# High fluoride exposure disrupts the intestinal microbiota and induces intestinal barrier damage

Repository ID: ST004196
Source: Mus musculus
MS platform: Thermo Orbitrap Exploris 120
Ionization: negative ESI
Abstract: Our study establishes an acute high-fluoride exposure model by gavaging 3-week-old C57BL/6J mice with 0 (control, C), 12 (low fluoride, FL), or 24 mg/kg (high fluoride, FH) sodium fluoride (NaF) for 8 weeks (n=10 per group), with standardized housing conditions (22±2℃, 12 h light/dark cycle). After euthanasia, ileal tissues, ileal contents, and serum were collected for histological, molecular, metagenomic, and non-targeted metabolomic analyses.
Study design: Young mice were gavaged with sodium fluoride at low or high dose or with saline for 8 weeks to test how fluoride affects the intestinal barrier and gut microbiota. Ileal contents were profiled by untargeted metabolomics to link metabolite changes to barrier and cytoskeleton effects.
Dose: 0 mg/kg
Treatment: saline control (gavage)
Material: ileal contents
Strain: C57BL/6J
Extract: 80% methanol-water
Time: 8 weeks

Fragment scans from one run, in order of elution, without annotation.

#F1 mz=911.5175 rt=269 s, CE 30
{"ions": [[487.235, 100], [488.239, 6]]}

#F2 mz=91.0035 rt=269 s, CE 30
{"ions": [[44.998, 100]]}

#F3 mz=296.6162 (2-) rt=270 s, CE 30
{"ions": [[96.960, 3], [107.050, 2], [121.066, 2], [165.055, 2], [189.055, 2], [253.123, 8], [296.616, 100], [496.274, 3], [497.276, 1]]}

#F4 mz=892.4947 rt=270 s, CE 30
{"ions": [[485.219, 3], [485.292, 3], [487.235, 100], [488.239, 29], [489.237, 2]]}

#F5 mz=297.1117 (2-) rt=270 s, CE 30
{"ions": [[96.960, 3], [107.050, 2], [121.066, 1], [165.056, 2], [189.055, 2], [253.123, 9], [297.114, 100], [496.271, 3], [497.278, 1]]}

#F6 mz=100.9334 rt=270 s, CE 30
{"ions": [[59.014, 1], [73.029, 2], [100.933, 100]]}

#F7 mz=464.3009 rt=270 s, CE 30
{"ions": [[74.025, 3], [464.299, 100]]}

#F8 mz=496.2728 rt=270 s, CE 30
{"ions": [[450.321, 1], [496.272, 100]]}

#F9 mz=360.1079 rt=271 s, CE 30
{"ions": [[61.988, 100]]}

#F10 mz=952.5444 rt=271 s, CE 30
{"ions": [[487.234, 100], [488.238, 4]]}

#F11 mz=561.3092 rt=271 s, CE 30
{"ions": [[62.369, 4], [96.960, 1], [544.212, 1], [561.309, 100]]}

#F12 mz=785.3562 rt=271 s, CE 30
{"ions": [[487.236, 100], [488.239, 7]]}

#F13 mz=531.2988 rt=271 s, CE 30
{"ions": [[59.034, 4], [298.118, 1], [531.297, 100]]}

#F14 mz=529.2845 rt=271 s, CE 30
{"ions": [[96.960, 1], [297.118, 6], [529.282, 100]]}

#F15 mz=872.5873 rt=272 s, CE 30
{"ions": [[464.300, 100], [465.304, 7]]}

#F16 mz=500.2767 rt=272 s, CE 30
{"ions": [[80.965, 4], [96.959, 2], [296.113, 5], [296.704, 2], [297.118, 30], [456.282, 4], [464.301, 100], [465.305, 6], [496.271, 2], [500.283, 59]]}

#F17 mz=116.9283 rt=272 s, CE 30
{"ions": [[73.029, 1], [99.926, 1], [116.928, 100]]}

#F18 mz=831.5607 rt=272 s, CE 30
{"ions": [[407.279, 21], [422.262, 2], [423.273, 100], [424.277, 5], [441.285, 2]]}

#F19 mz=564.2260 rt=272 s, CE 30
{"ions": [[72.993, 8], [100.933, 27], [101.933, 10], [116.929, 8], [128.928, 3], [155.939, 7], [156.922, 14], [156.939, 3], [157.923, 8], [458.202, 2], [463.287, 6], [473.215, 6], [475.229, 2], [484.210, 3], [485.217, 34], [486.214, 2], [491.227, 5], [501.210, 5], [502.217, 2], [503.226, 19], [511.192, 3], [519.220, 5], [528.204, 10], [529.207, 100], [530.210, 7], [531.304, 7], [546.217, 7], [547.218, 85], [548.218, 6], [564.222, 21]]}

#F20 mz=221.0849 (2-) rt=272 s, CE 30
{"ions": [[96.960, 35], [221.085, 100], [345.209, 23], [346.213, 5]]}

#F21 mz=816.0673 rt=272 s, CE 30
{"ions": [[407.279, 100], [408.282, 16]]}

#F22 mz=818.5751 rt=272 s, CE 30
{"ions": [[407.279, 54], [408.282, 100], [409.285, 81], [410.288, 25]]}

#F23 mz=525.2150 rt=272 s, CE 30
{"ions": [[78.959, 13], [116.928, 39], [152.995, 100], [153.999, 6], [171.006, 4], [437.266, 28], [438.270, 19]]}

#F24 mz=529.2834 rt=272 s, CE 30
{"ions": [[96.960, 1], [297.118, 3], [529.282, 100]]}

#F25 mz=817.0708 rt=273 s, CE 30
{"ions": [[407.279, 96], [408.282, 100], [409.285, 11]]}

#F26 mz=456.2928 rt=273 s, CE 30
{"ions": [[407.278, 2], [408.283, 22], [409.286, 27], [410.288, 100]]}

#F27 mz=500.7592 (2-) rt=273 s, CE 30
{"ions": [[296.616, 100], [297.118, 27], [297.617, 2], [464.301, 6], [465.310, 2]]}

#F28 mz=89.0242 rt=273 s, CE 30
{"ions": [[41.003, 1], [43.019, 15], [59.014, 4], [71.014, 1], [87.009, 1], [89.024, 100]]}

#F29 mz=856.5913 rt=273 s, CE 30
{"ions": [[407.279, 30], [408.283, 9], [446.290, 2], [447.298, 7], [448.306, 100], [449.306, 9], [487.234, 12], [488.237, 5], [489.321, 10], [490.319, 2]]}

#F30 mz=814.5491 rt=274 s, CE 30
{"ions": [[405.263, 10], [406.268, 5], [407.278, 100]]}

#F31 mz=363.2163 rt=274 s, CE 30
{"ions": [[80.965, 1], [96.960, 1], [283.097, 2], [317.212, 1], [363.217, 100]]}

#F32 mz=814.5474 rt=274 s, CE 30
{"ions": [[404.253, 2], [405.263, 31], [406.267, 13], [407.279, 100], [408.283, 4]]}

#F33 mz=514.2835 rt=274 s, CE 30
{"ions": [[80.965, 1], [514.283, 100]]}

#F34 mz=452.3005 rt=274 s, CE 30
{"ions": [[406.267, 8], [407.278, 100]]}

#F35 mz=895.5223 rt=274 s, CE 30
{"ions": [[487.235, 100], [488.239, 7]]}

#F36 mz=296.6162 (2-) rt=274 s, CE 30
{"ions": [[96.960, 3], [296.616, 100], [496.273, 3], [497.280, 1]]}

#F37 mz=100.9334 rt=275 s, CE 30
{"ions": [[73.029, 1], [100.933, 100]]}

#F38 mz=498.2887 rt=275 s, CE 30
{"ions": [[498.095, 1], [498.287, 100], [498.441, 1], [498.478, 1]]}

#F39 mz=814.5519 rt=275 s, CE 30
{"ions": [[405.264, 13], [406.268, 6], [407.278, 100], [408.282, 2], [425.290, 4]]}

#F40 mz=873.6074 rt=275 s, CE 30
{"ions": [[407.279, 6], [464.306, 3], [465.320, 100], [466.324, 6], [523.326, 4]]}
